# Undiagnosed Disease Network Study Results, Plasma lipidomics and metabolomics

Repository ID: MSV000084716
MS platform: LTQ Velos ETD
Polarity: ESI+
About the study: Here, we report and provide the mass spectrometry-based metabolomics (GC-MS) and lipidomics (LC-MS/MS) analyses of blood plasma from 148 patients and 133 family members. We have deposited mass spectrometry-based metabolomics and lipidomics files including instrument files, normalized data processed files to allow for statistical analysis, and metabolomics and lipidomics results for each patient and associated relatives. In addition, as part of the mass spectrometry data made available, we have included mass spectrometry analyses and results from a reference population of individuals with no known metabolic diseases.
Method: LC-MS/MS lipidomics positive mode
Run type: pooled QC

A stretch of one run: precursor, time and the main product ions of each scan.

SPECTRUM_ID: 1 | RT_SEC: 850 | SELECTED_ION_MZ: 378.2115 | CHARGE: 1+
|| m/z || intensidade (%) ||
|| 97.083 || 42 ||
|| 99.084 || 74 ||
|| 111.099 || 22 ||
|| 113.134 || 33 ||
|| 141.105 || 32 ||
|| 157.126 || 39 ||
|| 248.233 || 33 ||
|| 318.374 || 21 ||
|| 360.337 || 100 ||
|| 361.206 || 78 ||
$$$$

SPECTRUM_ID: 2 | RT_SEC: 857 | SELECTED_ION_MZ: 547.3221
|| m/z || intensidade (%) ||
|| 417.395 || 17 ||
|| 459.368 || 14 ||
|| 487.377 || 20 ||
|| 489.386 || 19 ||
|| 503.272 || 12 ||
|| 511.320 || 14 ||
|| 512.408 || 16 ||
|| 528.704 || 42 ||
|| 529.518 || 100 ||
|| 530.404 || 58 ||
$$$$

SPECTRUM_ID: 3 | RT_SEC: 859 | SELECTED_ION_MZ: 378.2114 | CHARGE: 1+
|| m/z || intensidade (%) ||
|| 96.086 || 21 ||
|| 97.052 || 20 ||
|| 99.057 || 23 ||
|| 114.116 || 100 ||
|| 115.035 || 25 ||
|| 123.154 || 21 ||
|| 157.123 || 25 ||
|| 248.217 || 17 ||
|| 360.293 || 67 ||
|| 361.219 || 31 ||
$$$$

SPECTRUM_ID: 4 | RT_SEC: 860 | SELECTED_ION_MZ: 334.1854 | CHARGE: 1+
|| m/z || intensidade (%) ||
|| 99.114 || 21 ||
|| 109.097 || 17 ||
|| 113.138 || 27 ||
|| 157.028 || 16 ||
|| 169.098 || 18 ||
|| 171.157 || 35 ||
|| 274.312 || 17 ||
|| 299.181 || 18 ||
|| 316.207 || 72 ||
|| 317.211 || 100 ||
$$$$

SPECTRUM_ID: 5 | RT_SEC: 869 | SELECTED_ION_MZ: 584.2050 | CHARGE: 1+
|| m/z || intensidade (%) ||
|| 163.061 || 1 ||
|| 237.079 || 100 ||
|| 238.080 || 32 ||
|| 239.076 || 55 ||
|| 311.098 || 5 ||
|| 312.098 || 2 ||
|| 313.095 || 6 ||
|| 357.067 || 1 ||
$$$$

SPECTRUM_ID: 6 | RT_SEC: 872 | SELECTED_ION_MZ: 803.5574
|| m/z || intensidade (%) ||
|| 203.189 || 6 ||
|| 204.103 || 5 ||
|| 219.160 || 100 ||
|| 220.146 || 78 ||
|| 221.152 || 18 ||
|| 729.432 || 5 ||
|| 730.458 || 14 ||
|| 785.782 || 29 ||
|| 786.583 || 58 ||
|| 803.557 || 8 ||
$$$$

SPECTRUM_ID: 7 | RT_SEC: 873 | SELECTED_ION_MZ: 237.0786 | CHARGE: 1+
|| m/z || intensidade (%) ||
|| 109.078 || 6 ||
|| 123.159 || 7 ||
|| 177.207 || 17 ||
|| 179.096 || 16 ||
|| 191.161 || 11 ||
|| 195.173 || 7 ||
|| 201.189 || 11 ||
|| 209.194 || 4 ||
|| 218.176 || 4 ||
|| 219.145 || 100 ||
$$$$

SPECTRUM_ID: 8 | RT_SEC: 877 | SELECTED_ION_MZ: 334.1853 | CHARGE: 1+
|| m/z || intensidade (%) ||
|| 113.041 || 18 ||
|| 115.065 || 28 ||
|| 123.139 || 18 ||
|| 157.156 || 17 ||
|| 169.106 || 33 ||
|| 171.129 || 33 ||
|| 215.129 || 20 ||
|| 299.231 || 22 ||
|| 316.274 || 60 ||
|| 317.177 || 100 ||
$$$$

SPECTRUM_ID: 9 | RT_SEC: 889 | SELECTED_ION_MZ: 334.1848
|| m/z || intensidade (%) ||
|| 97.056 || 22 ||
|| 99.083 || 17 ||
|| 101.092 || 31 ||
|| 169.128 || 22 ||
|| 171.140 || 29 ||
|| 215.084 || 22 ||
|| 274.085 || 20 ||
|| 299.159 || 22 ||
|| 316.278 || 69 ||
|| 317.169 || 100 ||
$$$$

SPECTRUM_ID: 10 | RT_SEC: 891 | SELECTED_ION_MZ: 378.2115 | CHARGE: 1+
|| m/z || intensidade (%) ||
|| 99.063 || 70 ||
|| 113.044 || 38 ||
|| 115.034 || 54 ||
|| 123.077 || 25 ||
|| 157.171 || 36 ||
|| 248.155 || 35 ||
|| 318.112 || 27 ||
|| 359.391 || 32 ||
|| 360.271 || 100 ||
|| 361.174 || 75 ||
$$$$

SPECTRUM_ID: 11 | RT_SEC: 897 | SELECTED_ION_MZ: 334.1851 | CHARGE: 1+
|| m/z || intensidade (%) ||
|| 113.128 || 13 ||
|| 115.060 || 24 ||
|| 157.190 || 23 ||
|| 169.085 || 24 ||
|| 171.135 || 24 ||
|| 215.226 || 15 ||
|| 274.220 || 17 ||
|| 298.338 || 14 ||
|| 316.271 || 62 ||
|| 317.267 || 100 ||
$$$$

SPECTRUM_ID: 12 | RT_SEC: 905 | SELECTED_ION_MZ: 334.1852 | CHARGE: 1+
|| m/z || intensidade (%) ||
|| 97.090 || 31 ||
|| 101.117 || 25 ||
|| 111.057 || 28 ||
|| 113.072 || 22 ||
|| 115.121 || 23 ||
|| 169.142 || 28 ||
|| 171.204 || 26 ||
|| 299.166 || 22 ||
|| 316.267 || 72 ||
|| 317.260 || 100 ||
$$$$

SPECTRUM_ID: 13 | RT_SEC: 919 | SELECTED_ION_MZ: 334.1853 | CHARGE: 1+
|| m/z || intensidade (%) ||
|| 99.134 || 22 ||
|| 113.141 || 35 ||
|| 115.099 || 29 ||
|| 123.160 || 22 ||
|| 157.103 || 22 ||
|| 169.167 || 24 ||
|| 171.128 || 32 ||
|| 299.208 || 29 ||
|| 316.265 || 100 ||
|| 317.252 || 97 ||
$$$$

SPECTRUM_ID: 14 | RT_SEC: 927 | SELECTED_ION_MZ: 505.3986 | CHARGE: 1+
|| m/z || intensidade (%) ||
|| 375.370 || 9 ||
|| 405.347 || 8 ||
|| 445.305 || 12 ||
|| 447.364 || 8 ||
|| 469.380 || 8 ||
|| 486.714 || 10 ||
|| 487.412 || 51 ||
|| 488.317 || 24 ||
|| 497.123 || 10 ||
|| 505.405 || 100 ||
$$$$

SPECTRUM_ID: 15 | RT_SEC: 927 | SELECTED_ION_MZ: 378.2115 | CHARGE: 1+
|| m/z || intensidade (%) ||
|| 99.051 || 67 ||
|| 113.120 || 49 ||
|| 123.162 || 45 ||
|| 141.144 || 36 ||
|| 157.030 || 41 ||
|| 248.241 || 28 ||
|| 318.154 || 31 ||
|| 359.388 || 41 ||
|| 360.321 || 100 ||
|| 361.255 || 87 ||
$$$$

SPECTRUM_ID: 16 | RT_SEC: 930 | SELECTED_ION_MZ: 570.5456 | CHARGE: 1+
|| m/z || intensidade (%) ||
|| 135.100 || 11 ||
|| 137.126 || 5 ||
|| 149.118 || 6 ||
|| 225.227 || 43 ||
|| 271.336 || 8 ||
|| 272.314 || 100 ||
|| 371.318 || 5 ||
|| 496.604 || 17 ||
|| 552.487 || 13 ||
|| 553.478 || 50 ||
$$$$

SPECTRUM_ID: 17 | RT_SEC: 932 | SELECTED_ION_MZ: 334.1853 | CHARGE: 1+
|| m/z || intensidade (%) ||
|| 101.027 || 26 ||
|| 111.094 || 17 ||
|| 113.054 || 28 ||
|| 157.184 || 22 ||
|| 167.079 || 20 ||
|| 169.053 || 18 ||
|| 171.153 || 33 ||
|| 215.164 || 21 ||
|| 316.227 || 72 ||
|| 317.184 || 100 ||
$$$$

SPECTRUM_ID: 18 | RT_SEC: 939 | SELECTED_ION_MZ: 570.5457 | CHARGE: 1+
|| m/z || intensidade (%) ||
|| 135.099 || 7 ||
|| 137.135 || 5 ||
|| 225.203 || 42 ||
|| 254.303 || 20 ||
|| 271.325 || 7 ||
|| 272.300 || 100 ||
|| 328.308 || 17 ||
|| 496.559 || 18 ||
|| 552.443 || 5 ||
|| 553.472 || 21 ||
$$$$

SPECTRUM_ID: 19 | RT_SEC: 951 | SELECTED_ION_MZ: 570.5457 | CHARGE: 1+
|| m/z || intensidade (%) ||
|| 123.127 || 4 ||
|| 135.132 || 9 ||
|| 149.143 || 5 ||
|| 225.220 || 46 ||
|| 254.279 || 18 ||
|| 272.296 || 100 ||
|| 328.371 || 18 ||
|| 496.567 || 14 ||
|| 514.315 || 20 ||
|| 553.450 || 9 ||
$$$$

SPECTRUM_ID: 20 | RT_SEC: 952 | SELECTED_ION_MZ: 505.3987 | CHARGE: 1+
|| m/z || intensidade (%) ||
|| 375.310 || 10 ||
|| 417.373 || 14 ||
|| 443.436 || 17 ||
|| 445.281 || 33 ||
|| 447.325 || 17 ||
|| 461.312 || 13 ||
|| 469.429 || 12 ||
|| 470.327 || 12 ||
|| 487.260 || 100 ||
|| 488.262 || 31 ||
$$$$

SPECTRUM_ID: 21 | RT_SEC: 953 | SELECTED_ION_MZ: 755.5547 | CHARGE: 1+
|| m/z || intensidade (%) ||
|| 95.085 || 2 ||
|| 124.999 || 2 ||
|| 184.073 || 100 ||
|| 185.077 || 10 ||
|| 225.221 || 3 ||
|| 272.296 || 4 ||
|| 299.258 || 3 ||
|| 346.333 || 2 ||
|| 359.328 || 4 ||
|| 570.546 || 57 ||
$$$$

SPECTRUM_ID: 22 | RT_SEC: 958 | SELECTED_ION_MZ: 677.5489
|| m/z || intensidade (%) ||
|| 125.000 || 2 ||
|| 184.073 || 100 ||
|| 185.077 || 30 ||
|| 186.077 || 11 ||
$$$$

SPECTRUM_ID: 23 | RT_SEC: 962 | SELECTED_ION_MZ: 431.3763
|| m/z || intensidade (%) ||
|| 165.115 || 100 ||
|| 166.107 || 63 ||
|| 167.092 || 37 ||
|| 205.124 || 18 ||
|| 206.158 || 16 ||
|| 402.403 || 30 ||
|| 403.390 || 18 ||
|| 412.396 || 33 ||
|| 413.376 || 30 ||
|| 431.376 || 25 ||
$$$$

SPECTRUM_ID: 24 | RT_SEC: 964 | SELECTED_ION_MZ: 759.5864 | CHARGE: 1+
|| m/z || intensidade (%) ||
|| 123.043 || 7 ||
|| 149.046 || 8 ||
|| 181.081 || 6 ||
|| 184.073 || 100 ||
|| 185.077 || 10 ||
|| 281.050 || 10 ||
|| 282.054 || 6 ||
|| 474.463 || 7 ||
|| 639.450 || 10 ||
|| 640.440 || 8 ||
$$$$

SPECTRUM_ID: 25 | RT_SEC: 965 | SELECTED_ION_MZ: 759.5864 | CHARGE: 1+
|| m/z || intensidade (%) ||
|| 184.061 || 39 ||
|| 504.205 || 32 ||
|| 572.900 || 28 ||
|| 629.411 || 70 ||
|| 699.595 || 64 ||
|| 700.522 || 78 ||
|| 701.503 || 48 ||
|| 724.544 || 27 ||
|| 741.594 || 100 ||
|| 742.592 || 45 ||
$$$$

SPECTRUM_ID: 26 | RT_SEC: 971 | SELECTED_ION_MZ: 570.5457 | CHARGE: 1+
|| m/z || intensidade (%) ||
|| 123.127 || 5 ||
|| 135.181 || 8 ||
|| 149.154 || 4 ||
|| 225.212 || 43 ||
|| 254.271 || 16 ||
|| 272.316 || 100 ||
|| 328.372 || 15 ||
|| 496.569 || 14 ||
|| 552.463 || 6 ||
|| 553.489 || 33 ||
$$$$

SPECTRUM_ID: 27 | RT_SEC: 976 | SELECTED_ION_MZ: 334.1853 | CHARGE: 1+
|| m/z || intensidade (%) ||
|| 101.132 || 29 ||
|| 111.127 || 20 ||
|| 113.124 || 21 ||
|| 157.075 || 21 ||
|| 167.175 || 19 ||
|| 171.189 || 31 ||
|| 215.196 || 26 ||
|| 299.224 || 19 ||
|| 316.226 || 79 ||
|| 317.254 || 100 ||
$$$$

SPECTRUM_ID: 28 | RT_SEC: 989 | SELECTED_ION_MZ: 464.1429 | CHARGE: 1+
|| m/z || intensidade (%) ||
|| 149.045 || 31 ||
|| 151.042 || 10 ||
|| 236.236 || 13 ||
|| 341.016 || 20 ||
|| 342.014 || 14 ||
|| 343.016 || 100 ||
|| 359.027 || 14 ||
|| 360.028 || 21 ||
|| 361.026 || 93 ||
|| 431.086 || 37 ||
$$$$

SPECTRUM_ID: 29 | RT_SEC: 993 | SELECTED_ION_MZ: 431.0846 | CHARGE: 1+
|| m/z || intensidade (%) ||
|| 165.101 || 5 ||
|| 311.328 || 18 ||
|| 312.305 || 4 ||
|| 341.016 || 22 ||
|| 342.066 || 32 ||
|| 343.038 || 100 ||
|| 359.042 || 4 ||
|| 360.080 || 6 ||
|| 361.101 || 21 ||
|| 413.395 || 5 ||
$$$$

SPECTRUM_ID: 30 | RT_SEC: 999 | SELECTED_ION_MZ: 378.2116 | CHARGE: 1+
|| m/z || intensidade (%) ||
|| 97.036 || 34 ||
|| 99.078 || 47 ||
|| 101.083 || 28 ||
|| 115.074 || 42 ||
|| 123.065 || 25 ||
|| 157.061 || 34 ||
|| 248.167 || 38 ||
|| 359.247 || 29 ||
|| 360.333 || 100 ||
|| 361.295 || 76 ||
$$$$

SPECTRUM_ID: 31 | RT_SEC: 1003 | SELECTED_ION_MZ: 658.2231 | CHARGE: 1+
|| m/z || intensidade (%) ||
|| 163.060 || 6 ||
|| 165.056 || 1 ||
|| 181.071 || 1 ||
|| 223.064 || 1 ||
|| 237.079 || 100 ||
|| 238.080 || 30 ||
|| 239.076 || 43 ||
|| 311.097 || 6 ||
|| 312.098 || 2 ||
|| 313.095 || 4 ||
$$$$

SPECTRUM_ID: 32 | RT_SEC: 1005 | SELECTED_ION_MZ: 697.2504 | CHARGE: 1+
|| m/z || intensidade (%) ||
|| 309.309 || 14 ||
|| 311.387 || 31 ||
|| 516.534 || 20 ||
|| 567.356 || 28 ||
|| 637.504 || 18 ||
|| 638.549 || 35 ||
|| 639.453 || 13 ||
|| 678.585 || 12 ||
|| 679.463 || 100 ||
|| 680.526 || 56 ||
$$$$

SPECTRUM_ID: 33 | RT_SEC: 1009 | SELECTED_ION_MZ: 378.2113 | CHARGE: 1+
|| m/z || intensidade (%) ||
|| 97.094 || 36 ||
|| 113.130 || 39 ||
|| 123.165 || 31 ||
|| 141.143 || 21 ||
|| 157.077 || 41 ||
|| 248.266 || 36 ||
|| 318.204 || 29 ||
|| 343.240 || 23 ||
|| 360.333 || 93 ||
|| 361.327 || 100 ||
$$$$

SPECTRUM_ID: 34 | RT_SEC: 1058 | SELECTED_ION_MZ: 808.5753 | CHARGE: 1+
|| m/z || intensidade (%) ||
|| 184.101 || 100 ||
|| 185.044 || 16 ||
|| 186.071 || 1 ||
|| 523.453 || 1 ||
|| 622.559 || 1 ||
|| 623.590 || 2 ||
|| 624.602 || 4 ||
|| 747.605 || 8 ||
|| 748.572 || 36 ||
|| 749.517 || 5 ||
$$$$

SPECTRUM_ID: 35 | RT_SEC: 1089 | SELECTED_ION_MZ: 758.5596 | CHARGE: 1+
|| m/z || intensidade (%) ||
|| 184.046 || 100 ||
|| 185.049 || 23 ||
|| 186.065 || 6 ||
|| 281.053 || 2 ||
|| 503.229 || 2 ||
|| 633.675 || 1 ||
|| 634.581 || 3 ||
|| 698.617 || 3 ||
|| 740.609 || 2 ||
|| 741.644 || 2 ||
$$$$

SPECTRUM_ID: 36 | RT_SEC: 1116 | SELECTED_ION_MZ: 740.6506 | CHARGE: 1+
|| m/z || intensidade (%) ||
|| 184.072 || 100 ||
|| 185.074 || 21 ||
|| 186.067 || 8 ||
|| 599.602 || 5 ||
|| 680.531 || 1 ||
|| 681.541 || 2 ||
|| 710.890 || 11 ||
|| 721.738 || 4 ||
|| 722.773 || 13 ||
|| 723.639 || 2 ||
$$$$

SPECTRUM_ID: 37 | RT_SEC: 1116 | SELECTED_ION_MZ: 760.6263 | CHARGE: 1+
|| m/z || intensidade (%) ||
|| 146.982 || 10 ||
|| 184.073 || 32 ||
|| 185.077 || 7 ||
|| 186.078 || 3 ||
|| 537.570 || 3 ||
|| 555.581 || 2 ||
|| 577.563 || 100 ||
|| 578.571 || 1 ||
|| 701.555 || 47 ||
|| 760.629 || 4 ||
$$$$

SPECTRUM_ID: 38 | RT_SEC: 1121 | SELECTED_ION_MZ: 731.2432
|| m/z || intensidade (%) ||
|| 184.066 || 100 ||
|| 185.087 || 17 ||
|| 237.094 || 4 ||
|| 238.147 || 1 ||
|| 682.212 || 55 ||
|| 712.683 || 16 ||
|| 713.767 || 2 ||
$$$$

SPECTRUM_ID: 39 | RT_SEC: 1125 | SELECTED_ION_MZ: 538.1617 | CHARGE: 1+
|| m/z || intensidade (%) ||
|| 149.045 || 100 ||
|| 151.041 || 25 ||
|| 281.051 || 91 ||
|| 282.051 || 39 ||
|| 283.048 || 98 ||
|| 299.061 || 79 ||
|| 300.062 || 38 ||
|| 301.059 || 87 ||
|| 346.974 || 32 ||
|| 417.035 || 83 ||
$$$$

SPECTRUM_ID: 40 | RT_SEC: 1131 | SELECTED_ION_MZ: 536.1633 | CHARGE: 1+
|| m/z || intensidade (%) ||
|| 147.065 || 10 ||
|| 149.045 || 58 ||
|| 221.084 || 14 ||
|| 223.063 || 12 ||
|| 281.051 || 100 ||
|| 299.061 || 90 ||
|| 341.017 || 13 ||
|| 344.976 || 21 ||
|| 359.028 || 14 ||
|| 415.036 || 56 ||
$$$$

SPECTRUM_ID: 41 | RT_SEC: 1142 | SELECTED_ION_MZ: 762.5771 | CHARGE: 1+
|| m/z || intensidade (%) ||
|| 104.107 || 1 ||
|| 125.000 || 4 ||
|| 127.004 || 1 ||
|| 184.073 || 100 ||
|| 185.077 || 43 ||
|| 186.077 || 44 ||
|| 187.081 || 10 ||
|| 188.082 || 1 ||
$$$$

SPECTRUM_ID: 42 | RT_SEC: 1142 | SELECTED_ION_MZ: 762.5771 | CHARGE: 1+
|| m/z || intensidade (%) ||
|| 184.077 || 100 ||
|| 185.083 || 47 ||
|| 186.052 || 48 ||
|| 187.164 || 11 ||
|| 188.074 || 1 ||
|| 497.430 || 1 ||
|| 498.526 || 2 ||
|| 499.498 || 1 ||
$$$$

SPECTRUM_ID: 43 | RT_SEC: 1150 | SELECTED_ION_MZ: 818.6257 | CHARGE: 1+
|| m/z || intensidade (%) ||
|| 184.067 || 100 ||
|| 502.450 || 2 ||
|| 635.715 || 3 ||
|| 677.178 || 2 ||
|| 759.648 || 23 ||
|| 760.733 || 29 ||
|| 780.714 || 18 ||
|| 781.719 || 3 ||
|| 790.917 || 3 ||
|| 801.542 || 4 ||
$$$$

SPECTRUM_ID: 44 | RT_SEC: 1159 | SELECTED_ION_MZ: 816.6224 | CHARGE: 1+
|| m/z || intensidade (%) ||
|| 184.063 || 100 ||
|| 502.405 || 7 ||
|| 504.416 || 14 ||
|| 505.502 || 6 ||
|| 526.356 || 6 ||
|| 550.423 || 15 ||
|| 674.923 || 31 ||
|| 675.702 || 24 ||
|| 757.646 || 12 ||
|| 758.737 || 27 ||
$$$$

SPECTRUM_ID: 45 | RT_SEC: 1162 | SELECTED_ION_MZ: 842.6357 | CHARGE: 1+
|| m/z || intensidade (%) ||
|| 184.127 || 2 ||
|| 502.484 || 1 ||
|| 659.644 || 12 ||
|| 701.216 || 1 ||
|| 782.876 || 9 ||
|| 783.602 || 100 ||
|| 784.666 || 34 ||
|| 824.615 || 1 ||
$$$$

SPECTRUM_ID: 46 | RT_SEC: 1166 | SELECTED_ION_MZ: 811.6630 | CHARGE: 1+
|| m/z || intensidade (%) ||
|| 184.089 || 100 ||
|| 185.069 || 21 ||
|| 186.089 || 12 ||
|| 630.783 || 2 ||
|| 648.827 || 1 ||
|| 751.759 || 5 ||
|| 752.581 || 3 ||
|| 753.745 || 73 ||
|| 781.304 || 1 ||
|| 794.863 || 1 ||
$$$$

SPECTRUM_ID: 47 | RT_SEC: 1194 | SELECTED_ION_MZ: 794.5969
|| m/z || intensidade (%) ||
|| 184.078 || 100 ||
|| 185.023 || 15 ||
|| 186.038 || 2 ||
|| 507.365 || 2 ||
|| 526.352 || 4 ||
|| 527.360 || 6 ||
|| 553.373 || 2 ||
|| 611.624 || 3 ||
|| 734.638 || 1 ||
|| 735.554 || 16 ||
$$$$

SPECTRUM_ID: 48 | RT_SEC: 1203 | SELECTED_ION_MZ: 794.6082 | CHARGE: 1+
|| m/z || intensidade (%) ||
|| 184.060 || 81 ||
|| 185.097 || 1 ||
|| 508.493 || 1 ||
|| 611.551 || 17 ||
|| 733.658 || 1 ||
|| 734.889 || 12 ||
|| 735.582 || 100 ||
|| 736.206 || 3 ||
$$$$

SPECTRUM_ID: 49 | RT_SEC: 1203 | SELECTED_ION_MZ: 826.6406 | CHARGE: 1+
|| m/z || intensidade (%) ||
|| 107.844 || 6 ||
|| 125.001 || 7 ||
|| 155.052 || 6 ||
|| 184.073 || 100 ||
|| 185.075 || 11 ||
|| 394.327 || 7 ||
|| 406.346 || 7 ||
|| 420.417 || 6 ||
|| 575.741 || 6 ||
|| 607.487 || 7 ||
$$$$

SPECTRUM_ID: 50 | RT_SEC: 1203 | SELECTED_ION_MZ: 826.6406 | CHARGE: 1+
|| m/z || intensidade (%) ||
|| 184.137 || 17 ||
|| 462.458 || 11 ||
|| 464.389 || 15 ||
|| 553.745 || 9 ||
|| 643.467 || 17 ||
|| 766.795 || 8 ||
|| 767.628 || 100 ||
|| 768.821 || 48 ||
|| 794.807 || 13 ||
|| 808.931 || 17 ||
$$$$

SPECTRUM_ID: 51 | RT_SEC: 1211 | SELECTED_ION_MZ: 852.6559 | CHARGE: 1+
|| m/z || intensidade (%) ||
|| 490.455 || 13 ||
|| 623.395 || 7 ||
|| 669.642 || 11 ||
|| 735.772 || 12 ||
|| 792.512 || 39 ||
|| 793.624 || 100 ||
|| 794.647 || 57 ||
|| 821.759 || 10 ||
|| 833.874 || 10 ||
|| 835.755 || 9 ||
$$$$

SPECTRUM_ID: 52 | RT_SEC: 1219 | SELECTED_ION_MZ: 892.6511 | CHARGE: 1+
|| m/z || intensidade (%) ||
|| 490.487 || 2 ||
|| 550.549 || 2 ||
|| 611.770 || 2 ||
|| 760.769 || 10 ||
|| 761.753 || 43 ||
|| 832.910 || 2 ||
|| 833.861 || 6 ||
|| 834.748 || 100 ||
|| 874.948 || 4 ||
|| 875.800 || 2 ||
$$$$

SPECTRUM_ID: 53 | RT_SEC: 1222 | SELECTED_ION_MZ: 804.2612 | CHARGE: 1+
|| m/z || intensidade (%) ||
|| 237.105 || 18 ||
|| 311.129 || 2 ||
|| 355.067 || 1 ||
|| 371.118 || 1 ||
|| 385.204 || 1 ||
|| 459.153 || 1 ||
|| 533.172 || 3 ||
|| 744.639 || 2 ||
|| 754.657 || 14 ||
|| 755.340 || 100 ||
$$$$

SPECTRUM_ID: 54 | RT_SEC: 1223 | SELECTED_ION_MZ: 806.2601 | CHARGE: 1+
|| m/z || intensidade (%) ||
|| 237.116 || 12 ||
|| 238.071 || 4 ||
|| 239.055 || 5 ||
|| 311.152 || 1 ||
|| 535.218 || 2 ||
|| 747.541 || 4 ||
|| 755.528 || 3 ||
|| 756.663 || 24 ||
|| 757.275 || 100 ||
|| 776.298 || 1 ||
$$$$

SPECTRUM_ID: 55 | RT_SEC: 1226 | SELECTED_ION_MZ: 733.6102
|| m/z || intensidade (%) ||
|| 124.999 || 2 ||
|| 184.073 || 100 ||
|| 185.077 || 27 ||
|| 186.077 || 10 ||
$$$$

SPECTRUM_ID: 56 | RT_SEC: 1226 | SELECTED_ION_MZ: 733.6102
|| m/z || intensidade (%) ||
|| 184.040 || 100 ||
|| 185.066 || 29 ||
|| 186.028 || 10 ||
|| 609.612 || 1 ||
|| 715.692 || 17 ||
$$$$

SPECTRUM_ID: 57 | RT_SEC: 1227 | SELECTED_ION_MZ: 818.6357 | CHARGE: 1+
|| m/z || intensidade (%) ||
|| 184.148 || 15 ||
|| 504.523 || 1 ||
|| 635.753 || 1 ||
|| 677.487 || 2 ||
|| 690.387 || 6 ||
|| 758.612 || 3 ||
|| 759.694 || 29 ||
|| 760.751 || 100 ||
|| 801.830 || 2 ||
$$$$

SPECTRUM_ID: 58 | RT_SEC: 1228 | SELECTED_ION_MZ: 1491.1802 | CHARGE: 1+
|| m/z || intensidade (%) ||
|| 713.756 || 2 ||
|| 731.729 || 51 ||
|| 745.807 || 3 ||
|| 760.709 || 72 ||
|| 774.741 || 8 ||
|| 863.823 || 2 ||
|| 884.756 || 1 ||
|| 914.797 || 2 ||
|| 943.770 || 100 ||
|| 1432.404 || 1 ||
$$$$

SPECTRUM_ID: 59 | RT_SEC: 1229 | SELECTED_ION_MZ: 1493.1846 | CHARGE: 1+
|| m/z || intensidade (%) ||
|| 731.685 || 35 ||
|| 732.698 || 46 ||
|| 733.690 || 17 ||
|| 760.681 || 36 ||
|| 761.694 || 78 ||
|| 762.686 || 27 ||
|| 775.649 || 8 ||
|| 943.748 || 52 ||
|| 944.778 || 100 ||
|| 945.743 || 56 ||
$$$$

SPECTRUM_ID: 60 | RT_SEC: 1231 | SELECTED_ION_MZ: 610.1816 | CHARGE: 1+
|| m/z || intensidade (%) ||
|| 149.045 || 15 ||
|| 221.084 || 31 ||
|| 239.095 || 11 ||
|| 266.999 || 8 ||
|| 281.051 || 18 ||
|| 285.009 || 24 ||
|| 299.061 || 15 ||
|| 355.070 || 100 ||
|| 400.984 || 14 ||
|| 415.036 || 10 ||
$$$$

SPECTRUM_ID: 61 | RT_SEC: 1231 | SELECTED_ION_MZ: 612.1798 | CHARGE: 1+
|| m/z || intensidade (%) ||
|| 149.045 || 26 ||
|| 221.084 || 39 ||
|| 281.051 || 20 ||
|| 285.009 || 27 ||
|| 287.006 || 17 ||
|| 299.061 || 17 ||
|| 355.069 || 76 ||
|| 356.070 || 61 ||
|| 357.067 || 100 ||
|| 402.982 || 17 ||
$$$$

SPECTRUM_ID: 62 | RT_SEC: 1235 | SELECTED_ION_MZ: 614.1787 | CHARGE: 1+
|| m/z || intensidade (%) ||
|| 149.045 || 29 ||
|| 221.084 || 26 ||
|| 223.080 || 28 ||
|| 287.006 || 34 ||
|| 301.058 || 19 ||
|| 355.069 || 23 ||
|| 356.070 || 30 ||
|| 357.067 || 100 ||
|| 358.067 || 52 ||
|| 359.065 || 56 ||
$$$$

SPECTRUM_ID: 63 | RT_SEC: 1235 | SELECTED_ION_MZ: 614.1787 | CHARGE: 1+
|| m/z || intensidade (%) ||
|| 283.108 || 4 ||
|| 355.120 || 19 ||
|| 356.134 || 27 ||
|| 357.110 || 100 ||
|| 358.107 || 49 ||
|| 359.091 || 58 ||
|| 373.182 || 5 ||
|| 375.128 || 4 ||
|| 581.168 || 11 ||
|| 597.311 || 7 ||
$$$$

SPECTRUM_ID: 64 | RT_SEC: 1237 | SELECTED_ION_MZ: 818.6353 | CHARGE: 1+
|| m/z || intensidade (%) ||
|| 184.116 || 21 ||
|| 504.246 || 2 ||
|| 505.377 || 3 ||
|| 635.607 || 2 ||
|| 677.055 || 3 ||
|| 690.043 || 2 ||
|| 690.648 || 3 ||
|| 759.689 || 15 ||
|| 760.709 || 100 ||
|| 783.635 || 2 ||
$$$$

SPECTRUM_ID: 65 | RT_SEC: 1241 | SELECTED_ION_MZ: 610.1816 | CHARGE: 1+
|| m/z || intensidade (%) ||
|| 149.045 || 19 ||
|| 221.084 || 35 ||
|| 239.094 || 13 ||
|| 266.998 || 10 ||
|| 281.051 || 20 ||
|| 285.009 || 35 ||
|| 299.061 || 18 ||
|| 355.069 || 100 ||
|| 400.984 || 16 ||
|| 415.036 || 10 ||
$$$$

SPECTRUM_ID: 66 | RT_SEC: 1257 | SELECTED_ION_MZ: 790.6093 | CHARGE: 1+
|| m/z || intensidade (%) ||
|| 104.107 || 1 ||
|| 125.000 || 3 ||
|| 184.073 || 100 ||
|| 185.077 || 39 ||
|| 186.077 || 38 ||
|| 187.081 || 8 ||
$$$$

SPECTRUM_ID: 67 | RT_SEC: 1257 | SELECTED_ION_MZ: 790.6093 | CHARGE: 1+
|| m/z || intensidade (%) ||
|| 184.076 || 100 ||
|| 185.063 || 37 ||
|| 186.073 || 31 ||
|| 187.121 || 5 ||
|| 526.710 || 1 ||
$$$$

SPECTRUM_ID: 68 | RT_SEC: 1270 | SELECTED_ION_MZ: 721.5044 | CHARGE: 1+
|| m/z || intensidade (%) ||
|| 184.083 || 100 ||
|| 185.149 || 16 ||
|| 280.298 || 11 ||
|| 575.844 || 8 ||
|| 580.626 || 8 ||
|| 596.656 || 5 ||
|| 597.747 || 15 ||
|| 661.754 || 12 ||
|| 663.666 || 14 ||
|| 703.541 || 17 ||
$$$$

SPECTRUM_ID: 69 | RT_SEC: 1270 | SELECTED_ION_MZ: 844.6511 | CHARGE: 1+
|| m/z || intensidade (%) ||
|| 184.151 || 28 ||
|| 550.288 || 7 ||
|| 661.743 || 7 ||
|| 686.639 || 3 ||
|| 784.533 || 10 ||
|| 785.625 || 100 ||
|| 786.694 || 42 ||
|| 808.783 || 3 ||
|| 809.690 || 3 ||
|| 826.707 || 5 ||
$$$$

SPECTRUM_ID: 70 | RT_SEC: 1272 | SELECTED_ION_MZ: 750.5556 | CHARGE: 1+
|| m/z || intensidade (%) ||
|| 125.000 || 3 ||
|| 146.982 || 19 ||
|| 184.073 || 100 ||
|| 185.077 || 22 ||
|| 186.077 || 10 ||
|| 387.288 || 4 ||
|| 603.536 || 2 ||
|| 604.535 || 5 ||
|| 625.514 || 3 ||
|| 626.519 || 9 ||
$$$$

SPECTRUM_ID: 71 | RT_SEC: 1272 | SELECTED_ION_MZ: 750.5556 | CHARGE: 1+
|| m/z || intensidade (%) ||
|| 184.067 || 79 ||
|| 185.089 || 15 ||
|| 364.255 || 13 ||
|| 390.373 || 11 ||
|| 392.301 || 9 ||
|| 625.598 || 100 ||
|| 626.610 || 68 ||
|| 663.534 || 8 ||
|| 706.484 || 6 ||
|| 732.653 || 6 ||
$$$$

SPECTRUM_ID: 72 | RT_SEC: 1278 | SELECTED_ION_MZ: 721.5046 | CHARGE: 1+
|| m/z || intensidade (%) ||
|| 125.000 || 2 ||
|| 161.866 || 1 ||
|| 184.073 || 100 ||
|| 185.077 || 30 ||
|| 186.077 || 16 ||
$$$$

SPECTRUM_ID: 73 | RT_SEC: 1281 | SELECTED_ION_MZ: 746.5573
|| m/z || intensidade (%) ||
|| 184.088 || 100 ||
|| 185.101 || 13 ||
|| 186.100 || 2 ||
|| 504.405 || 2 ||
|| 505.388 || 3 ||
|| 603.621 || 5 ||
|| 604.662 || 11 ||
|| 605.642 || 50 ||
|| 727.689 || 3 ||
|| 728.765 || 5 ||
$$$$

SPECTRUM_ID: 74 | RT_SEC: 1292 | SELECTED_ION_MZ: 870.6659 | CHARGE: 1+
|| m/z || intensidade (%) ||
|| 490.422 || 5 ||
|| 687.591 || 3 ||
|| 795.623 || 2 ||
|| 809.053 || 3 ||
|| 810.621 || 2 ||
|| 811.655 || 25 ||
|| 812.714 || 100 ||
|| 818.828 || 2 ||
|| 834.732 || 2 ||
|| 853.916 || 2 ||
$$$$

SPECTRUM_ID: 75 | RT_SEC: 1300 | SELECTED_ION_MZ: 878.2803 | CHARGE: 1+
|| m/z || intensidade (%) ||
|| 237.090 || 17 ||
|| 311.129 || 2 ||
|| 355.106 || 1 ||
|| 371.113 || 1 ||
|| 385.086 || 1 ||
|| 459.148 || 1 ||
|| 533.194 || 2 ||
|| 607.208 || 4 ||
|| 828.377 || 11 ||
|| 829.314 || 100 ||
$$$$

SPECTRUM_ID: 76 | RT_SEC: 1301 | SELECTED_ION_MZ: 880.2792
|| m/z || intensidade (%) ||
|| 163.060 || 4 ||
|| 223.063 || 2 ||
|| 237.079 || 100 ||
|| 238.080 || 27 ||
|| 239.076 || 23 ||
|| 311.098 || 6 ||
|| 312.098 || 2 ||
|| 313.095 || 3 ||
|| 355.070 || 1 ||
$$$$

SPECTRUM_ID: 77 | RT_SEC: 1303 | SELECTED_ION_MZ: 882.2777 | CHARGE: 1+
|| m/z || intensidade (%) ||
|| 163.061 || 4 ||
|| 223.065 || 3 ||
|| 237.079 || 100 ||
|| 238.079 || 44 ||
|| 239.076 || 57 ||
|| 240.077 || 10 ||
|| 241.071 || 4 ||
|| 311.099 || 6 ||
|| 312.097 || 4 ||
|| 313.097 || 5 ||
$$$$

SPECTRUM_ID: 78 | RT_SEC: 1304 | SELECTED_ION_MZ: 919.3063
|| m/z || intensidade (%) ||
|| 492.424 || 100 ||
|| 493.526 || 24 ||
|| 787.767 || 23 ||
|| 801.771 || 15 ||
|| 818.563 || 16 ||
|| 834.786 || 87 ||
|| 858.713 || 52 ||
|| 859.657 || 56 ||
|| 860.677 || 24 ||
|| 901.772 || 23 ||
$$$$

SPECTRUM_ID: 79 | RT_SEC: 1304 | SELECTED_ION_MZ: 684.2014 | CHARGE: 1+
|| m/z || intensidade (%) ||
|| 149.045 || 33 ||
|| 221.084 || 48 ||
|| 225.043 || 33 ||
|| 239.095 || 18 ||
|| 281.051 || 18 ||
|| 285.009 || 22 ||
|| 341.017 || 100 ||
|| 355.070 || 76 ||
|| 359.028 || 96 ||
|| 429.088 || 46 ||
$$$$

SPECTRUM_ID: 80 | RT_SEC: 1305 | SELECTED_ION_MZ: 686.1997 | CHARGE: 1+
|| m/z || intensidade (%) ||
|| 149.045 || 72 ||
|| 221.084 || 77 ||
|| 341.017 || 100 ||
|| 342.018 || 66 ||
|| 343.015 || 99 ||
|| 355.070 || 76 ||
|| 357.068 || 73 ||
|| 359.028 || 100 ||
|| 360.028 || 64 ||
|| 361.026 || 100 ||
$$$$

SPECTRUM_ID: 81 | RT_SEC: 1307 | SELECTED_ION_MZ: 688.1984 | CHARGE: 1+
|| m/z || intensidade (%) ||
|| 343.056 || 14 ||
|| 355.118 || 7 ||
|| 357.119 || 23 ||
|| 358.099 || 9 ||
|| 359.055 || 11 ||
|| 429.161 || 16 ||
|| 430.185 || 31 ||
|| 431.149 || 100 ||
|| 432.152 || 60 ||
|| 433.135 || 93 ||
$$$$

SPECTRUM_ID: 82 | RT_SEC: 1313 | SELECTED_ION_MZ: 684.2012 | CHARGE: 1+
|| m/z || intensidade (%) ||
|| 149.045 || 35 ||
|| 221.084 || 48 ||
|| 225.043 || 35 ||
|| 239.095 || 19 ||
|| 281.051 || 18 ||
|| 285.009 || 24 ||
|| 341.017 || 100 ||
|| 355.070 || 80 ||
|| 359.028 || 97 ||
|| 429.088 || 46 ||
$$$$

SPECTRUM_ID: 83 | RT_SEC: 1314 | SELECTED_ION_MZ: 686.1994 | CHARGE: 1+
|| m/z || intensidade (%) ||
|| 149.044 || 63 ||
|| 221.084 || 69 ||
|| 341.017 || 99 ||
|| 342.017 || 55 ||
|| 343.015 || 100 ||
|| 355.069 || 67 ||
|| 357.067 || 77 ||
|| 359.027 || 82 ||
|| 361.026 || 98 ||
|| 431.087 || 58 ||
$$$$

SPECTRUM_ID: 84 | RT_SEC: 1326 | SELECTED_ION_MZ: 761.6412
|| m/z || intensidade (%) ||
|| 184.073 || 100 ||
|| 185.096 || 29 ||
|| 186.070 || 8 ||
|| 742.781 || 6 ||
|| 743.749 || 18 ||
$$$$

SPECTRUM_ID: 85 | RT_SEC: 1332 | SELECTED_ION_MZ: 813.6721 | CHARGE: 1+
|| m/z || intensidade (%) ||
|| 184.101 || 100 ||
|| 185.035 || 17 ||
|| 186.051 || 2 ||
|| 629.600 || 1 ||
|| 752.613 || 1 ||
|| 753.604 || 7 ||
|| 754.598 || 2 ||
|| 794.719 || 23 ||
|| 795.735 || 7 ||
$$$$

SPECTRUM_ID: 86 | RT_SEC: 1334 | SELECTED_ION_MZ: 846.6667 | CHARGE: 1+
|| m/z || intensidade (%) ||
|| 146.982 || 14 ||
|| 184.073 || 100 ||
|| 366.029 || 5 ||
|| 429.295 || 5 ||
|| 442.010 || 5 ||
|| 486.405 || 5 ||
|| 551.462 || 5 ||
|| 663.563 || 12 ||
|| 773.244 || 5 ||
|| 787.558 || 16 ||
$$$$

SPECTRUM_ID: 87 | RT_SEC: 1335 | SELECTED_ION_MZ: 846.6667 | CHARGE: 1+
|| m/z || intensidade (%) ||
|| 184.047 || 8 ||
|| 530.441 || 4 ||
|| 531.551 || 5 ||
|| 663.628 || 6 ||
|| 705.143 || 3 ||
|| 787.660 || 82 ||
|| 788.717 || 100 ||
|| 807.639 || 7 ||
|| 816.406 || 16 ||
|| 837.475 || 8 ||
$$$$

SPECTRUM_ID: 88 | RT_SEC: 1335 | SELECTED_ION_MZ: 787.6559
|| m/z || intensidade (%) ||
|| 184.072 || 100 ||
|| 185.068 || 22 ||
|| 186.126 || 5 ||
|| 768.757 || 5 ||
|| 769.790 || 16 ||
$$$$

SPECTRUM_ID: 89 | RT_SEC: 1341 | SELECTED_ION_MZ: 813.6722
|| m/z || intensidade (%) ||
|| 184.050 || 100 ||
|| 185.065 || 23 ||
|| 186.009 || 3 ||
|| 753.557 || 2 ||
|| 754.739 || 1 ||
|| 794.681 || 17 ||
|| 795.799 || 15 ||
$$$$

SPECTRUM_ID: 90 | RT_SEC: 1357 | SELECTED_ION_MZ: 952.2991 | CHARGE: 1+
|| m/z || intensidade (%) ||
|| 237.169 || 19 ||
|| 311.178 || 3 ||
|| 355.113 || 1 ||
|| 371.157 || 1 ||
|| 533.191 || 1 ||
|| 607.294 || 4 ||
|| 681.276 || 8 ||
|| 902.484 || 17 ||
|| 903.366 || 100 ||
|| 904.062 || 7 ||
$$$$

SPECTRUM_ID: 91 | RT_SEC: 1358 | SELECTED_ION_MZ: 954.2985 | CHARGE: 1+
|| m/z || intensidade (%) ||
|| 163.060 || 4 ||
|| 207.069 || 2 ||
|| 223.063 || 6 ||
|| 225.043 || 2 ||
|| 237.079 || 100 ||
|| 238.079 || 25 ||
|| 239.076 || 18 ||
|| 311.098 || 6 ||
|| 312.100 || 1 ||
|| 313.096 || 1 ||
$$$$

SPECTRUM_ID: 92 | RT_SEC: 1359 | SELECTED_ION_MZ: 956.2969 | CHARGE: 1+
|| m/z || intensidade (%) ||
|| 163.060 || 4 ||
|| 223.064 || 5 ||
|| 237.079 || 100 ||
|| 238.080 || 43 ||
|| 239.076 || 48 ||
|| 240.077 || 9 ||
|| 241.072 || 3 ||
|| 311.099 || 4 ||
|| 312.097 || 4 ||
|| 313.095 || 4 ||
$$$$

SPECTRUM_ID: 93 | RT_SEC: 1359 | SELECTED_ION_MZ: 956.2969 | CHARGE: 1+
|| m/z || intensidade (%) ||
|| 237.120 || 6 ||
|| 238.061 || 3 ||
|| 239.055 || 4 ||
|| 683.390 || 2 ||
|| 684.424 || 1 ||
|| 685.413 || 3 ||
|| 893.240 || 1 ||
|| 905.231 || 3 ||
|| 906.535 || 21 ||
|| 907.377 || 100 ||
$$$$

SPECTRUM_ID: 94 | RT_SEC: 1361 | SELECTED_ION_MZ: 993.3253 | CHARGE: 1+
|| m/z || intensidade (%) ||
|| 697.103 || 4 ||
|| 797.748 || 3 ||
|| 817.136 || 3 ||
|| 831.221 || 19 ||
|| 905.164 || 100 ||
|| 933.492 || 6 ||
|| 934.493 || 5 ||
|| 975.008 || 5 ||
|| 975.909 || 7 ||
|| 976.772 || 4 ||
$$$$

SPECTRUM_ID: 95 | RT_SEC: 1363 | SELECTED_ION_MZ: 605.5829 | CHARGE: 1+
|| m/z || intensidade (%) ||
|| 299.256 || 59 ||
|| 300.344 || 3 ||
|| 346.369 || 49 ||
|| 569.712 || 4 ||
|| 570.587 || 64 ||
|| 586.708 || 3 ||
|| 588.560 || 100 ||
$$$$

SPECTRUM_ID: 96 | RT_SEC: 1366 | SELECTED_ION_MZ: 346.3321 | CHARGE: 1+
|| m/z || intensidade (%) ||
|| 81.107 || 10 ||
|| 95.120 || 9 ||
|| 97.069 || 9 ||
|| 121.062 || 17 ||
|| 135.082 || 24 ||
|| 149.141 || 12 ||
|| 253.305 || 9 ||
|| 254.309 || 58 ||
|| 271.290 || 13 ||
|| 272.312 || 100 ||
$$$$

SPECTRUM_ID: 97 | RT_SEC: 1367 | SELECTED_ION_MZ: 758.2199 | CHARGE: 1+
|| m/z || intensidade (%) ||
|| 149.045 || 69 ||
|| 221.084 || 53 ||
|| 225.043 || 34 ||
|| 281.051 || 100 ||
|| 299.061 || 91 ||
|| 341.017 || 68 ||
|| 355.069 || 53 ||
|| 359.028 || 69 ||
|| 415.036 || 63 ||
|| 429.088 || 21 ||
$$$$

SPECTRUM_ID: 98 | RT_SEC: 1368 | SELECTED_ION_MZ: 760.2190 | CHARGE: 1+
|| m/z || intensidade (%) ||
|| 149.045 || 96 ||
|| 221.084 || 59 ||
|| 225.043 || 43 ||
|| 281.051 || 100 ||
|| 299.061 || 85 ||
|| 341.017 || 51 ||
|| 359.028 || 53 ||
|| 361.026 || 40 ||
|| 415.036 || 41 ||
|| 417.034 || 50 ||
$$$$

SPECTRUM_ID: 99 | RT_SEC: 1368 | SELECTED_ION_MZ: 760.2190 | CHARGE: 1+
|| m/z || intensidade (%) ||
|| 149.045 || 100 ||
|| 184.073 || 63 ||
|| 221.084 || 44 ||
|| 281.051 || 58 ||
|| 282.051 || 42 ||
|| 283.048 || 75 ||
|| 299.061 || 55 ||
|| 301.058 || 62 ||
|| 343.015 || 57 ||
|| 361.025 || 60 ||
$$$$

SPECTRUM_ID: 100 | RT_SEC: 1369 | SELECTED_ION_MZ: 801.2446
|| m/z || intensidade (%) ||
|| 184.017 || 100 ||
|| 185.036 || 15 ||
|| 770.742 || 1 ||
|| 782.713 || 20 ||
|| 783.745 || 3 ||
$$$$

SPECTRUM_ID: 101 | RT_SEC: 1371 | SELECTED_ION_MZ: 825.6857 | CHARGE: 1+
|| m/z || intensidade (%) ||
|| 184.023 || 100 ||
|| 185.013 || 2 ||
|| 642.642 || 2 ||
|| 764.765 || 3 ||
|| 765.696 || 17 ||
|| 766.654 || 29 ||
|| 795.545 || 2 ||
|| 796.437 || 7 ||
|| 807.748 || 24 ||
|| 816.597 || 1 ||
$$$$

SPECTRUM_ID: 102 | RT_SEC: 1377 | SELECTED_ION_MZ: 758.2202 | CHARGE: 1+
|| m/z || intensidade (%) ||
|| 149.045 || 72 ||
|| 184.073 || 87 ||
|| 221.084 || 47 ||
|| 225.043 || 32 ||
|| 281.051 || 100 ||
|| 299.061 || 91 ||
|| 341.017 || 69 ||
|| 355.069 || 46 ||
|| 359.028 || 71 ||
|| 415.036 || 58 ||
$$$$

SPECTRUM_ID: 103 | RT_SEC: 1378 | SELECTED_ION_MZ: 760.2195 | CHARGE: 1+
|| m/z || intensidade (%) ||
|| 149.045 || 11 ||
|| 184.073 || 100 ||
|| 221.084 || 7 ||
|| 225.042 || 6 ||
|| 281.050 || 11 ||
|| 283.047 || 6 ||
|| 299.061 || 11 ||
|| 341.016 || 7 ||
|| 359.027 || 7 ||
|| 361.026 || 7 ||
$$$$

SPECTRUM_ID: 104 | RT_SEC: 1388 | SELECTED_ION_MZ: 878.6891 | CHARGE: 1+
|| m/z || intensidade (%) ||
|| 184.017 || 100 ||
|| 185.018 || 20 ||
|| 186.066 || 5 ||
|| 591.437 || 4 ||
|| 694.705 || 4 ||
|| 695.655 || 2 ||
|| 818.622 || 5 ||
|| 819.616 || 9 ||
|| 860.716 || 2 ||
|| 869.511 || 2 ||
$$$$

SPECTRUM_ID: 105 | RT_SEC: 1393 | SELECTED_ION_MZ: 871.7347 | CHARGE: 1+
|| m/z || intensidade (%) ||
|| 524.552 || 9 ||
|| 598.452 || 8 ||
|| 633.577 || 15 ||
|| 688.622 || 100 ||
|| 812.699 || 77 ||
|| 813.814 || 26 ||
|| 835.923 || 14 ||
|| 852.137 || 9 ||
|| 853.934 || 29 ||
|| 863.548 || 9 ||
$$$$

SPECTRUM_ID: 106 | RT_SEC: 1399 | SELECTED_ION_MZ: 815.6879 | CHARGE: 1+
|| m/z || intensidade (%) ||
|| 184.032 || 100 ||
|| 185.057 || 29 ||
|| 186.138 || 10 ||
|| 796.767 || 2 ||
|| 797.762 || 28 ||
|| 806.685 || 1 ||
$$$$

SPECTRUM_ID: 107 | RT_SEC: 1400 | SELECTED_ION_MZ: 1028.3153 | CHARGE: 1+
|| m/z || intensidade (%) ||
|| 149.045 || 2 ||
|| 163.060 || 4 ||
|| 207.068 || 2 ||
|| 223.063 || 7 ||
|| 225.043 || 2 ||
|| 237.079 || 100 ||
|| 238.079 || 25 ||
|| 239.076 || 18 ||
|| 281.050 || 2 ||
|| 311.097 || 6 ||
$$$$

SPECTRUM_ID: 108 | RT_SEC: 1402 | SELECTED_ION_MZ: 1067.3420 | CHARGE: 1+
|| m/z || intensidade (%) ||
|| 770.827 || 25 ||
|| 810.586 || 28 ||
|| 910.411 || 25 ||
|| 1008.109 || 23 ||
|| 1011.831 || 100 ||
|| 1012.756 || 75 ||
|| 1027.009 || 37 ||
|| 1037.013 || 24 ||
|| 1049.951 || 64 ||
|| 1051.257 || 35 ||
$$$$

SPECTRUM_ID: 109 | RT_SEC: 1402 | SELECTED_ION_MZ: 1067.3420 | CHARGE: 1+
|| m/z || intensidade (%) ||
|| 405.251 || 10 ||
|| 587.511 || 9 ||
|| 790.108 || 13 ||
|| 801.201 || 11 ||
|| 836.017 || 13 ||
|| 967.872 || 10 ||
|| 992.122 || 10 ||
|| 1011.915 || 100 ||
|| 1049.067 || 20 ||
|| 1049.986 || 11 ||
$$$$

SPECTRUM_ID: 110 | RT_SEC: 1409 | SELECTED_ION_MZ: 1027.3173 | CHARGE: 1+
|| m/z || intensidade (%) ||
|| 171.182 || 3 ||
|| 223.064 || 7 ||
|| 237.079 || 100 ||
|| 238.079 || 25 ||
|| 239.076 || 17 ||
|| 338.799 || 4 ||
|| 350.113 || 4 ||
|| 366.813 || 4 ||
|| 526.660 || 4 ||
|| 795.137 || 4 ||
$$$$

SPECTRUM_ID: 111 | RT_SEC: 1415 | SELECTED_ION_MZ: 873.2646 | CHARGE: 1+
|| m/z || intensidade (%) ||
|| 353.378 || 11 ||
|| 690.975 || 12 ||
|| 813.740 || 100 ||
|| 814.761 || 84 ||
|| 838.358 || 10 ||
|| 843.905 || 13 ||
|| 854.316 || 11 ||
|| 855.074 || 17 ||
|| 855.869 || 65 ||
|| 856.792 || 23 ||
$$$$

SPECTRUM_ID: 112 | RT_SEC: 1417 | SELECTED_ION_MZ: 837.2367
|| m/z || intensidade (%) ||
|| 146.982 || 11 ||
|| 184.072 || 4 ||
|| 358.065 || 2 ||
|| 631.620 || 3 ||
|| 652.598 || 12 ||
|| 653.603 || 100 ||
|| 654.616 || 16 ||
|| 776.590 || 7 ||
|| 777.595 || 80 ||
|| 778.606 || 18 ||
$$$$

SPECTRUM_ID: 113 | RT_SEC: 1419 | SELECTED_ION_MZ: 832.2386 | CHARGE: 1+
|| m/z || intensidade (%) ||
|| 149.045 || 31 ||
|| 221.084 || 44 ||
|| 225.042 || 17 ||
|| 281.050 || 40 ||
|| 285.009 || 23 ||
|| 299.061 || 36 ||
|| 341.017 || 22 ||
|| 355.069 || 100 ||
|| 359.028 || 21 ||
|| 415.036 || 24 ||
$$$$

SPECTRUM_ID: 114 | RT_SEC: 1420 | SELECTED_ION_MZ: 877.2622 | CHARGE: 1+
|| m/z || intensidade (%) ||
|| 184.025 || 68 ||
|| 603.479 || 11 ||
|| 637.418 || 11 ||
|| 694.595 || 14 ||
|| 816.756 || 23 ||
|| 817.716 || 100 ||
|| 818.826 || 38 ||
|| 858.765 || 25 ||
|| 859.714 || 39 ||
|| 860.830 || 14 ||
$$$$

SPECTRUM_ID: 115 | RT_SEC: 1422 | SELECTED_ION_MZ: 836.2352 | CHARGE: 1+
|| m/z || intensidade (%) ||
|| 283.160 || 3 ||
|| 355.081 || 8 ||
|| 356.061 || 8 ||
|| 357.068 || 16 ||
|| 358.095 || 6 ||
|| 359.064 || 6 ||
|| 652.741 || 4 ||
|| 653.661 || 3 ||
|| 776.654 || 100 ||
|| 777.627 || 46 ||
$$$$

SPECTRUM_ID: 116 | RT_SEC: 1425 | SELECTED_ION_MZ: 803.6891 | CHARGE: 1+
|| m/z || intensidade (%) ||
|| 184.092 || 100 ||
|| 184.952 || 15 ||
|| 186.007 || 3 ||
|| 783.918 || 3 ||
|| 784.802 || 19 ||
|| 785.738 || 8 ||
|| 786.715 || 1 ||
$$$$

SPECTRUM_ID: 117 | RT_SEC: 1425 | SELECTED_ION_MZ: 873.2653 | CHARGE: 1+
|| m/z || intensidade (%) ||
|| 796.843 || 18 ||
|| 812.951 || 18 ||
|| 813.782 || 100 ||
|| 814.704 || 51 ||
|| 843.116 || 43 ||
|| 843.832 || 42 ||
|| 854.932 || 40 ||
|| 855.790 || 80 ||
|| 856.726 || 19 ||
|| 864.064 || 26 ||
$$$$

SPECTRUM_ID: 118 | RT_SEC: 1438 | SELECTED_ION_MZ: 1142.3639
|| m/z || intensidade (%) ||
|| 824.892 || 100 ||
|| 846.802 || 82 ||
|| 901.026 || 55 ||
|| 901.906 || 67 ||
|| 1053.982 || 59 ||
|| 1057.054 || 88 ||
|| 1057.865 || 71 ||
|| 1082.268 || 70 ||
|| 1124.271 || 67 ||
|| 1125.117 || 100 ||
$$$$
